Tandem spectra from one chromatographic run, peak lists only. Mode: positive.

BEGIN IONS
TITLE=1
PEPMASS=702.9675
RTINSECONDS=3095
221.1857 118
229.8304 116
251.8510 112
295.7764 110
376.7864 82
383.3647 91
399.0116 143
569.1567 532
649.9263 117
650.5845 106
672.7045 86
685.5226 83
694.0705 999
694.7012 371
END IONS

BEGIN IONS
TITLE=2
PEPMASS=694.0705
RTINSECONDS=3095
177.1290 127
221.1576 157
229.8135 160
251.7906 182
273.7520 140
295.7932 124
309.0491 114
376.9216 157
382.8629 124
560.5141 142
568.9708 999
569.6189 203
650.3907 208
671.9894 117
END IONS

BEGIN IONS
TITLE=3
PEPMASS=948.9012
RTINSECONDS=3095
606.6348 101
607.7078 112
771.5878 409
859.6326 172
878.6326 108
879.7213 123
895.8090 999
897.6121 171
898.6057 142
931.4402 390
932.4990 120
935.3134 111
936.1169 150
947.0767 88
END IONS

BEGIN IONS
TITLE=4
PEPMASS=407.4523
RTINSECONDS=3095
360.4455 999
391.3930 12
END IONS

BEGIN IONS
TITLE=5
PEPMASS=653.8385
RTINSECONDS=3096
221.1967 82
327.9512 92
329.2437 61
371.8671 108
373.2838 98
546.8603 202
547.5566 167
601.2134 62
623.2587 73
634.4406 68
635.5994 97
636.6928 86
645.2004 999
646.1163 80
END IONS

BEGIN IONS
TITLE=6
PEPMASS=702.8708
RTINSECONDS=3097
177.1438 143
221.1254 137
273.8080 150
317.8344 89
339.3913 126
376.9853 140
569.1928 729
570.1656 109
650.0283 136
650.8350 113
672.3044 159
686.2809 108
693.9995 999
694.7181 592
END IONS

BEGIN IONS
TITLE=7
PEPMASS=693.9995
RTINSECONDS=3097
177.1947 191
199.1905 116
207.8439 121
251.7738 103
273.8704 181
309.2917 130
317.8212 150
339.1288 151
339.7413 108
377.0153 189
420.7564 105
459.4193 113
569.0231 999
672.1553 264
END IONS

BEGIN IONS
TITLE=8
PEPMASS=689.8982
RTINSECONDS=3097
177.1781 84
229.7964 112
251.7310 76
295.6950 85
363.7510 102
385.8318 95
569.1197 370
570.1462 75
637.7276 74
659.1945 139
671.8385 80
672.7973 116
681.2017 999
682.1169 91
END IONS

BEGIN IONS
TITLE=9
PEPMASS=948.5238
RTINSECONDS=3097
247.1994 161
606.4822 147
678.3950 119
700.2480 113
771.6357 190
822.1876 161
858.7766 101
859.5530 126
878.6733 179
895.7580 999
897.9934 245
906.9269 135
935.2000 154
946.3665 124
END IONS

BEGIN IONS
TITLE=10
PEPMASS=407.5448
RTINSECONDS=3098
360.3821 999
405.8027 11
END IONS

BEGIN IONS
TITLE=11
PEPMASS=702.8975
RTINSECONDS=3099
221.1647 124
251.9027 159
273.7662 122
339.3466 124
354.7661 109
376.9916 154
383.3515 113
568.9222 399
569.6414 299
650.1780 177
672.0260 107
685.4957 117
693.9760 999
694.7167 604
END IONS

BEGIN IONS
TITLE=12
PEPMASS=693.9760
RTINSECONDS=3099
177.0335 136
221.1680 227
229.8842 105
243.2956 106
265.2753 258
282.2282 131
295.7106 137
398.7210 253
560.4434 135
569.0978 999
650.1100 178
650.8655 118
671.9976 308
672.7226 133
END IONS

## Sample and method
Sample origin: Natrarchaeobius chitinivorans
Acquired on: LTQ XL
Setting: hypersaline lake isolate
Material: archaeal biomass lipid extract
Data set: Lipidome of archaea From Hypersaline Lakes2
Tags: amylolytic natronoarchaea, sulfur-respiring haloarchaea, hypersaline lakes, lipids, archaea
